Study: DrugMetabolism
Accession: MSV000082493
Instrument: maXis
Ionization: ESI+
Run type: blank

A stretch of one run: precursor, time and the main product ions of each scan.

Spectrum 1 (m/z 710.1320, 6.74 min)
strong (>30%): 706.4852 706.8161 365.1365 707.1517
medium (5-30%): 707.4902 706.1508 366.1426 707.8262 108.0829
weak (<5%): 505.3368 710.1271

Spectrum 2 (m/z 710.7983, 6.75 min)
strong (>30%): 365.1373 707.1490 706.8154 366.1364
medium (5-30%): 707.4843 175.1302 621.4185 117.0883 710.8013 233.1735 367.1469 99.0734 368.1411 447.2970 273.1865 389.2541
weak (<5%): 174.0697 317.8959 707.8005 118.0926 195.1456 708.1778 708.4959 166.1267 302.2229 707.3521 708.1408

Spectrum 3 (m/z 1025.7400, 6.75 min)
strong (>30%): 117.0867 175.1333 99.0764 233.1756 291.2152 115.0704 159.1338 262.1961 108.0830 157.1192 349.2523 320.7433
medium (5-30%): 224.1704 195.1458 101.0911 204.1563 234.1784 715.5195 320.2382 166.1262 532.3888 273.1884 716.5110 465.3515 474.3395 619.4578 263.7094 407.3134 485.3514 251.1886 561.9146 215.1671 300.2177 378.2840 658.4868 713.5001

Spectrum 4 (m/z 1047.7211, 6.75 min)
strong (>30%): 1047.7253
medium (5-30%): 1045.7476
weak (<5%): 853.5822 1045.2335 795.5394 621.4186 737.4918 117.0847 853.4482 331.7381 505.3394 231.1237 290.1559 911.7691 157.1219 796.5854 679.4617 448.1340 176.1461 264.1806 680.4771 292.2735 911.6259 982.0880 383.2725 960.5466 157.1005 545.3687 565.4007 302.2079 371.0915 447.2970 534.0522

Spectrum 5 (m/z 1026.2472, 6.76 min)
strong (>30%): 233.1753 175.1298 117.0873 262.1949 291.2168 99.0763
medium (5-30%): 349.2596 195.1453 166.1242 159.1365 599.4459 657.4768 137.1048 407.2987 251.1856 349.7648 115.0747 483.3575 541.3922 101.0901 320.2342 224.1670 87.0401 358.2623 231.1541 465.3443 217.1755 289.1950 173.1145 157.1188 331.2493 350.2675 658.4781 716.5364 273.2042 242.1794

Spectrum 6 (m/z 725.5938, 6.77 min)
strong (>30%): 725.5870 663.4561 664.4667
medium (5-30%): 607.3912 685.4371 495.2544 608.3959 551.3322 117.0881 233.1768 553.3216 331.2277 552.3379 717.4597 291.1582 260.1430 704.6971 209.1186 213.1181 264.1810 317.1236 186.1229 217.1615 351.8668 478.2975 375.8973 77.0572 109.0885 722.6964 247.0378 551.2813 659.9672 723.4438 320.1903 609.4118 684.3890

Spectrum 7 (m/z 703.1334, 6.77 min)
strong (>30%): 365.1356 117.0865 175.1304 186.1221
medium (5-30%): 438.7914 108.0838 409.7692 233.1759 438.2872 496.3276 468.3047 99.0745 234.1784 467.8119 247.8295 447.2926 248.1639 380.7484 526.3517 166.1277 306.2049 283.2614 554.8757 305.8725 563.3753 157.1214 555.3733 554.3739 467.3071 215.1418 505.3321 115.0737 159.1380 389.2532 439.2868 496.8333

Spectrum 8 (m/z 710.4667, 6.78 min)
strong (>30%): 706.8178 365.1361 707.1537 706.4840
medium (5-30%): 707.4884 366.1402 710.4726 117.0872 706.1453 707.8162 233.1746 108.0828 186.1237
weak (<5%): 679.4623 621.4133

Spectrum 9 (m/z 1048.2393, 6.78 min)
strong (>30%): 1048.2269
medium (5-30%): 1045.2407 1045.7365
weak (<5%): 1046.2378 186.1235 679.4589 911.6226 621.4105 795.5472 563.3751 853.5906 739.5140 737.4928 1027.7017 1044.6995 476.3329 738.5068 811.5657 232.1145 264.1750 912.6299 996.5362 970.6945 1029.8851 334.0461 851.5690 775.7996 534.8693 796.5579 429.0109 503.3169 759.0408 1046.3267 561.3647 1046.6039

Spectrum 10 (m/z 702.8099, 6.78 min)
strong (>30%): 365.1371 467.3069 175.1324 438.2869 380.2473 389.2532 496.8344 117.0876 447.2997 438.7899 157.1210 525.3464 233.1735 273.1855 186.1249 409.2609 286.8589 467.8089 247.8320
medium (5-30%): 302.2101 679.4511 291.2195 215.1486 380.7470 409.7708 497.3382 525.8536 87.0412 283.2648 244.1652 267.1767 313.2012 137.1021 193.7776 487.3221 306.2077

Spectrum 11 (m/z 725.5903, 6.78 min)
strong (>30%): 725.5904
medium (5-30%): 663.4601 607.3842 685.4420 551.3271 664.4573 101.0943 686.4271 261.1325 665.4516 320.1776 365.1412 665.4780 233.1102 721.6179 117.0893 319.1830
weak (<5%): 386.7141 175.1335 433.1117 608.3965 297.8386 685.4022 263.0569 381.1900 297.2193 615.7172 641.4712 204.1549 452.9336 706.1467 723.6147 157.0467 316.1438 717.7845 215.1485

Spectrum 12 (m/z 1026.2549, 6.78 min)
strong (>30%): 233.1742 175.1334 117.0881 291.2193 157.1201 166.1254 262.1935
medium (5-30%): 115.0718 195.1495 137.1046 465.3357 108.0827 349.2593 425.3195 320.2379 599.4321 378.2766 436.3224 159.1327 774.5854 177.1390 367.2707 204.1496 176.1310 87.0435 445.3519 483.3573 416.2989 99.0798 271.1916 541.3969 897.0303 173.1149 729.7701 784.5459 116.0747

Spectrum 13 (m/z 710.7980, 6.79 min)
strong (>30%): 707.1508 365.1357 706.8155 707.4908
medium (5-30%): 366.1415 707.8136 706.4863 117.0892 679.4619 233.1730 621.4092 175.1311 137.1065 505.3337 367.1448 206.1384 195.1426 621.4455 186.1174 108.0827 706.7181 563.3807
weak (<5%): 271.8760 447.2944 680.4628 708.5020 622.4128 655.3609 564.3606 389.2841 367.2655 244.1681 291.2187

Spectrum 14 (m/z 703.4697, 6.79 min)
strong (>30%): 365.1368 233.1777 117.0862 175.1313
medium (5-30%): 286.8592 186.1238 166.1295 157.1206 305.8708 525.3450 366.1400 381.2513 679.4573 306.2095 357.1983 409.2601 137.1015 496.3260 283.2670 497.3279 115.0719 554.3661 429.2852 389.2549 447.2861 467.8144 496.8428 99.0756 267.1787 287.1879 380.7447 108.0827 155.0731 247.8304 337.1031 505.3312

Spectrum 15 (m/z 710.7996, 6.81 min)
strong (>30%): 365.1373 707.1502 707.4879 706.8224 366.1405
medium (5-30%): 175.1307 108.0812 117.0868 707.8228 710.7973 99.0781 706.4772 563.3724 137.1024 621.4217 505.3383 204.1520 447.2972 166.1271 707.6113 157.1160 186.1229 367.1379 708.1609 115.0710 233.1738
weak (<5%): 706.1504 157.1051 224.1673 671.3325

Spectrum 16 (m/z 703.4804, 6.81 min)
strong (>30%): 365.1354 117.0884
medium (5-30%): 233.1755 175.1307 467.3050 195.1469 357.2011 157.1195 438.2877 366.1361 525.8547 679.4537 99.0766 283.2591 215.1461 115.0728 409.2676 380.2465 389.2518 331.2152 525.3560 447.2946 563.3828 244.1637 247.8296 351.2264 81.0245 305.8749 194.1091 505.3407 603.4126 387.2218 233.1316 261.1283 262.1907 497.3261

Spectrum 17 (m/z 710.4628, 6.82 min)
strong (>30%): 706.8184 707.1520 365.1366 706.4833
medium (5-30%): 707.4881 366.1399 710.4672 117.0873 166.1271 563.3833 707.8238
weak (<5%): 679.4714 233.1777 367.1424

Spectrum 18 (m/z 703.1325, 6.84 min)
strong (>30%): 365.1393 117.0872 175.1303 467.8125 447.2906
medium (5-30%): 438.2883 525.3477 99.0737 505.3356 233.1790 496.3264 409.7712 409.2734 621.4216 233.1395 554.3685 137.1016 247.8295 366.1391 108.0832 467.3069 101.0923 410.2672 525.8482 186.1248 351.2211 438.7869 496.8300 155.0737 195.1481 583.8998 408.2594 87.0373 215.1483 291.2195 380.2505

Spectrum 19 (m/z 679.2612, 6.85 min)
strong (>30%): 365.1375 337.1041
medium (5-30%): 366.1418 175.1315 338.1098 115.0714 117.0866 137.1049 233.1720
weak (<5%): 166.1257

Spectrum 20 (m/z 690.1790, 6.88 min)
strong (>30%): 108.0821 117.0875 175.1317 233.1730 195.1485 137.1041 166.1267 215.1490 447.2892 115.0717 186.1229 81.0256 99.0759 195.8034 302.2092
medium (5-30%): 563.3750 679.4570 505.3385 244.1649 291.2141 253.8458 389.2512 157.1190 157.1025 621.4196 224.1694 177.1196 101.0912 273.1869 279.1974 259.8476 264.1823 514.3662 331.2254 87.0400 185.1171

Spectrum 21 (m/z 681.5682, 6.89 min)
strong (>30%): 365.1360 337.1039 117.0875
medium (5-30%): 175.1320 366.1382 108.0819 233.1735 137.1035 115.0725 166.1272 338.1077 681.5620 291.2158 99.0753 195.1484
weak (<5%): 101.0910 157.1223

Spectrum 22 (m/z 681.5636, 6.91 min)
strong (>30%): 365.1363 337.1037
medium (5-30%): 117.0880 108.0828 175.1324 366.1402 233.1757 681.5639 115.0726 338.1081 137.1040 99.0760 87.0391 166.1277
weak (<5%): 367.1416

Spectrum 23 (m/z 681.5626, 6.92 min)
strong (>30%): 365.1364 337.1055 117.0876
medium (5-30%): 175.1316 366.1417 233.1734 681.5666 108.0830 137.1037 166.1250 99.0765 338.1097 115.0703 291.2168
weak (<5%): 87.0395 367.2703

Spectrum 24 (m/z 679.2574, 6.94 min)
strong (>30%): 365.1372 337.1046
medium (5-30%): 366.1391 175.1297 338.1084 117.0856
weak (<5%): 108.0803

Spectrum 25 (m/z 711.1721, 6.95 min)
strong (>30%): 365.1366 366.1383 707.4781 175.1314
medium (5-30%): 99.0748 708.4866 166.1260 117.0843 233.1705 621.4202 563.3813 707.8235 108.0847 157.0972 137.1021 709.5891 367.1411 707.1445 679.4755 101.0910 261.1366 215.1422 447.3039 503.3260 708.1462 87.0394 206.1359 597.3128 349.2665 157.1237 299.0667 622.4160 173.1193 506.3358 205.2029 268.0607

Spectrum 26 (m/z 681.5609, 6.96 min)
strong (>30%): 365.1364 337.1045
medium (5-30%): 117.0871 366.1398 175.1315 681.5627 233.1712 338.1079 137.1043 108.0812 291.2162
weak (<5%): 115.0728

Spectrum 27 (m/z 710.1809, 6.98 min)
strong (>30%): 365.1361 706.4838 706.8151 707.1500
medium (5-30%): 707.4899 366.1378 706.1528 233.1714 186.1224 117.0881 707.5784 215.1431 175.1310 157.1249 679.4492 99.0783 707.8239
weak (<5%): 367.1418 137.1042 708.5854 543.3871 622.4171 273.1973

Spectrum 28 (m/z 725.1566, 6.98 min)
strong (>30%): 664.4550 663.4507 117.0869 495.2644 337.1074 685.4349
medium (5-30%): 551.3248 608.3936 607.3956 552.3586 186.1247 365.1345 348.7141 664.3947 213.1150 722.3867 302.2097 389.2374 582.3958 409.3423 496.2689 600.3632 357.7027 439.2083 101.0913 177.1192 400.2587 427.2362 686.4505 407.2444 461.2233 467.7979 627.8578 667.4169 99.0767 665.4611

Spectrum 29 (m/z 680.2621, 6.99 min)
strong (>30%): 365.1372 337.1036
medium (5-30%): 366.1390 338.1116 117.0883 233.1739 175.1322
weak (<5%): 367.1384

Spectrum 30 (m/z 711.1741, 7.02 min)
strong (>30%): 365.1378 366.1371 117.0891 166.1271
medium (5-30%): 175.1293 233.1755 707.4852 707.1507 87.0384 367.1403 708.5870 186.1211 108.0823 273.1880 679.4625 563.3808 505.3470 707.5875 269.2502 137.1040 244.1663 115.0728 157.1203 79.0601 204.1617 709.6398 176.1311 99.0776 253.8432 290.1430 101.0866 196.1431 259.8527 709.5990 293.2180 621.4242

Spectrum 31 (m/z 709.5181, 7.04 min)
strong (>30%): 365.1365 706.4824 706.8183 706.1491
medium (5-30%): 366.1371 707.1508 707.5811 108.0816 117.0880 166.1253 137.1058 707.4824 87.0398 115.0711 206.1367 175.1318 505.3213
weak (<5%): 195.1487 215.1458 244.1615 455.3056 101.0930

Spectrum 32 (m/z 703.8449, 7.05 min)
strong (>30%): 365.1382 175.1311
medium (5-30%): 117.0877 108.0807 233.1723 137.1039 115.0712 87.0409 166.1245 291.2177 157.1208 283.2613 366.1399 262.1937 99.0769 204.1556 349.2566
weak (<5%): 496.8268 467.3137 273.1874 215.1414 541.3796 680.4408 176.1311

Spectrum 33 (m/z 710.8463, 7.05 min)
strong (>30%): 365.1350 366.1387
medium (5-30%): 117.0872 707.5775 108.0819 175.1303 233.1763 708.5825 166.1261 707.1625 337.1017 195.1478 707.4962 137.1057 99.0773 367.1356 505.3275 204.1549 87.0379 273.2005 389.2505 101.0902 244.1652 291.2104 563.3620 234.8297 186.1217 215.1523 679.4606
weak (<5%): 407.3072 481.2118 335.9268 680.4540 425.3103 157.1210 273.8581

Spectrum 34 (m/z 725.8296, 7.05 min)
strong (>30%): 725.8268 663.4518
medium (5-30%): 664.4614 551.3266 607.3891 175.1328 439.1951 117.0902 302.2064 608.3871 495.2629 186.1214 724.1847 99.0785 444.2773 215.1424 251.0569 203.0870 552.3387 331.2221 723.8466 87.0391 504.3371 496.2669 206.1389 307.1086 718.1733 581.3749 685.4201 317.8739 723.2182 88.0489 337.1234 539.2581 233.1743 448.3073

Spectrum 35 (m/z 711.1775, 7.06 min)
strong (>30%): 365.1330 233.1775 366.1443 117.0882 166.1256 708.5816
medium (5-30%): 175.1322 115.0708 707.5765 186.1211 215.1485 157.1219 204.1527 398.2784 195.1441 367.1451 108.0833 563.3812 707.4911 87.0383 447.2970 564.3795 262.1896 505.3298 425.3134 709.5671 621.4082 485.3229 234.1742 137.1043 291.2095 159.1363 253.8419 249.0615 709.6117 99.0741

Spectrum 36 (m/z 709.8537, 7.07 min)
strong (>30%): 365.1370 706.4791 366.1394
medium (5-30%): 117.0873 706.8115 195.8068 707.1558 706.1459 166.1265 273.1891 157.1188 175.1316 707.5812 137.1043 99.0756 195.1490 621.4173 505.3385 108.0845 244.1647 367.1433 563.3740 115.0701 215.1465 707.4985 679.4711 389.2526
weak (<5%): 387.2330 337.2375 253.8491

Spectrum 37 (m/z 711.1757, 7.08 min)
strong (>30%): 365.1370 366.1408 117.0886 175.1334 137.1051 707.5806 157.1203 186.1238
medium (5-30%): 99.0776 233.1740 708.5768 115.0708 204.1541 273.1884 195.8026 709.5854 621.4100 302.2082 166.1260 108.0833 195.1466 262.1939 349.2625 302.7098 206.1349 389.2581 101.0921 224.1705 563.3732 505.3399 185.1191 244.1591 234.8329 159.1367 331.2143 506.3355

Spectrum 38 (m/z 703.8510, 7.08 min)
strong (>30%): 365.1363 117.0875 233.1737
medium (5-30%): 175.1315 108.0819 87.0399 366.1411 137.1022 115.0713 99.0765 262.1913 283.2669 195.1467 291.2184 118.0878 483.3563 309.2729 109.0935 146.1118 166.1272 175.0919 176.1371 484.3560 204.1519
weak (<5%): 309.2301 349.2758 701.3390 157.1212 174.1155 541.3906 387.2267 541.4191 425.3145 699.1473 699.5178 407.2974

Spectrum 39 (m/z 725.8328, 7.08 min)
strong (>30%): 725.8297 663.4583
medium (5-30%): 551.3311 607.3915 108.0808 175.1292 664.4661 233.1757 496.3211 608.3912 117.0875 261.1372 302.2086 685.4279 380.2455 439.2145 244.1606 342.2171 273.1949 552.3330 262.1301 686.4388 176.1335 680.0370 193.7855 308.1111 496.2583 291.1632 495.2773 305.1992 604.9208 227.8120 505.3126 343.0917
weak (<5%): 665.4672

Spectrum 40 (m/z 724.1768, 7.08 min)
strong (>30%): 663.4543 283.2634 496.3266 607.3896 664.4654 551.3318 117.0859
medium (5-30%): 439.2124 175.1338 563.3785 186.1177 213.1186 495.2654 721.5148 608.3870 233.1295 286.8609 445.2583 193.7703 267.1755 87.0399 99.0764 665.4701 383.1564 204.1491 438.2831 309.2833 685.4338 157.1156 249.0562 481.2186 640.9446 468.3262 350.9074 155.0756 437.2739
